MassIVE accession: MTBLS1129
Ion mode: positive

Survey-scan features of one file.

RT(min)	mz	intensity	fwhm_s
5.62	605.549	6.4e3	40
5.62	149.059	9.7e3	2
5.62	468.308	7.6e3	3
5.62	353.079	5.5e3	3
5.63	321.131	9.3e3	3
5.63	61.008	8.4e3	182
5.64	396.309	7.3e3	3
5.66	790.554	3.6e3	27
5.66	257.979	3.4e3	7
5.67	350.254	5.5e3	6
5.68	237.002	4.4e3	4
5.68	282.903	4.1e3	9
5.68	384.297	3.6e3	3
5.68	389.252	3.2e3	3
5.68	446.308	3.1e3	2
5.69	325.197	5.8e3	4
5.69	228.270	1.6e4	2
5.70	229.142	3.8e3	5
5.71	241.178	4.0e3	4
5.71	603.533	4.6e3	61
5.73	300.289	8.9e3	3
5.73	126.989	5.0e3	79
5.73	322.272	3.9e3	3
5.74	399.769	4.4e3	26
5.74	441.209	3.3e3	3
5.76	257.975	3.5e3	2
5.76	359.237	3.4e3	2
5.76	416.338	5.6e3	3
5.76	229.139	4.1e3	7
5.77	236.999	4.5e3	5
5.77	502.288	3.4e3	2
5.77	374.323	6.0e3	3
5.77	282.903	3.8e3	4
5.79	325.198	1.3e4	3
5.79	242.285	6.2e3	3
5.79	242.282	6.6e3	3
5.79	237.002	4.2e3	2
5.79	451.229	4.0e3	2
5.79	359.243	3.1e3	3
5.80	272.936	8.4e3	3
5.80	125.083	3.5e3	5
5.80	266.638	3.4e3	4
5.80	494.323	1.1e4	3
5.81	282.907	4.1e3	2
5.81	217.104	3.6e3	7
5.82	231.907	5.7e3	4
5.82	478.290	4.2e3	6
5.82	258.278	1.1e4	3
5.82	256.958	3.5e3	3
5.83	304.299	1.6e4	3
5.83	255.193	1.4e4	3
5.83	603.540	4.2e3	3
5.84	277.236	3.3e3	2
5.84	255.945	1.3e4	57
5.85	272.933	7.7e3	1
5.85	256.299	5.9e3	3
5.86	325.198	1.5e4	3
5.86	761.585	4.7e3	24
5.86	366.325	3.4e3	3
5.86	527.132	1.4e4	2
5.86	321.265	1.4e4	3
5.86	302.214	7.6e3	2
5.88	415.353	1.2e4	3
5.88	215.092	5.6e3	204
5.88	526.293	5.3e3	3
5.90	437.191	3.6e3	21
5.91	520.340	9.4e3	3
5.91	361.272	6.9e3	3
5.91	497.196	4.1e3	3
5.91	524.273	3.1e3	2
5.92	291.646	4.8e3	2
5.92	544.337	1.3e4	2
5.92	291.196	1.0e4	3
5.93	442.349	4.5e3	4
5.94	282.903	3.8e3	4
5.95	236.999	4.3e3	16
5.96	185.114	7.7e3	277
5.96	482.327	4.8e3	2
5.96	272.933	7.7e3	33
5.96	482.320	5.0e3	3
5.96	256.954	4.0e3	92
5.96	217.104	3.5e3	6
5.97	526.291	1.4e4	3
5.97	257.975	3.2e3	6
5.98	125.086	4.2e3	10
5.99	302.214	1.1e4	3
5.99	568.334	6.1e3	3
5.99	703.577	3.5e3	6
5.99	255.010	3.1e3	57
5.99	325.319	8.1e3	3
6.00	478.293	1.6e4	3
6.00	479.185	7.6e3	3
6.00	524.274	7.0e3	3
6.00	270.622	6.4e3	3
6.00	540.239	5.0e3	3
6.01	457.399	8.8e3	3
6.01	188.919	1.2e4	1
6.01	318.877	1.2e4	1
6.01	101.950	1.0e4	2
6.01	231.910	8.7e3	3
6.01	100.112	4.3e3	2
6.01	77.038	3.6e3	2
6.02	603.287	3.1e3	4
6.02	459.355	1.4e4	3
6.02	542.321	7.9e3	3
6.02	566.319	6.5e3	3
6.02	604.293	5.4e3	3
6.02	628.290	3.3e3	3
6.03	229.139	4.3e3	8
6.05	703.578	3.9e3	3
6.06	217.104	3.7e3	3
6.07	289.153	4.5e3	3
6.07	125.082	3.9e3	3
6.09	330.335	1.6e4	3
6.09	603.531	4.0e3	8
6.10	185.111	6.7e3	4
6.10	386.325	4.8e3	3
6.11	448.341	1.2e4	3
6.11	790.555	3.8e3	63
6.11	257.979	3.1e3	3
6.11	147.035	3.6e3	8
6.12	235.169	6.5e3	3
6.13	758.567	3.8e3	47
6.13	528.305	4.5e3	3
6.14	365.134	6.2e3	3
6.14	369.351	1.1e4	77
6.14	454.291	6.2e3	3
6.14	229.142	4.2e3	3
6.15	313.273	5.5e3	3
6.15	279.233	1.2e4	3
6.16	462.296	7.5e3	3
6.17	518.323	8.6e3	3
6.17	580.288	5.1e3	3
6.17	267.648	1.8e4	3
6.17	104.106	1.6e4	3
6.18	457.276	5.5e3	3
6.21	481.312	3.2e3	6
6.22	339.288	8.8e3	7
6.22	480.307	1.4e4	5
6.22	599.351	7.4e3	3
6.22	229.139	4.7e3	21
6.22	354.282	3.2e3	23
6.23	332.329	5.9e3	3
6.23	125.085	4.8e3	17
6.23	282.903	4.5e3	38
6.23	301.074	4.0e3	61
6.24	359.187	4.5e3	2
6.24	236.999	4.2e3	17
6.24	285.221	4.0e3	3
6.25	796.536	1.5e4	3
6.26	546.354	8.4e3	3
6.27	757.466	1.6e4	3
6.27	291.251	1.8e4	3
6.27	316.230	1.7e4	2
6.27	336.309	9.4e3	3
6.27	761.592	6.0e3	3
6.27	329.208	4.1e3	3
6.28	336.305	1.0e4	3
6.28	401.285	5.9e3	3
6.28	375.204	3.3e3	3
6.28	476.273	1.3e4	3
6.28	492.238	8.9e3	3
6.28	380.336	7.9e3	3
6.28	691.458	5.2e3	3
6.28	729.414	4.1e3	3
6.28	352.304	3.4e3	3
6.28	736.514	3.3e3	3
6.29	246.623	1.5e4	3
6.29	436.281	1.2e4	3
6.29	314.340	1.0e4	3
6.29	449.196	7.0e3	3
6.29	255.628	4.7e3	3
6.29	692.485	5.5e3	3
6.29	450.354	3.6e3	3
6.30	647.437	1.0e4	3
6.30	664.720	9.5e3	2
6.31	685.390	6.1e3	3
6.31	289.177	5.3e3	3
6.31	318.617	4.4e3	2
6.31	494.291	4.1e3	3
6.31	515.317	1.7e4	1
6.31	478.328	1.4e4	3
6.31	534.292	1.1e4	2
6.31	301.633	8.2e3	3
6.31	496.859	5.4e3	2
6.31	280.170	5.3e3	3
6.31	603.297	5.1e3	2
6.31	343.195	4.9e3	3
6.31	318.117	4.3e3	3
6.31	269.643	3.8e3	3
6.31	602.277	3.2e3	3
6.32	620.690	1.8e4	2
6.32	597.281	1.5e4	2
6.32	641.364	9.1e3	3
6.32	459.246	8.0e3	2
6.32	564.311	6.6e3	3
6.32	321.182	5.9e3	3
6.32	177.954	5.0e3	6
6.32	602.272	3.5e3	2
6.32	603.408	1.5e4	3
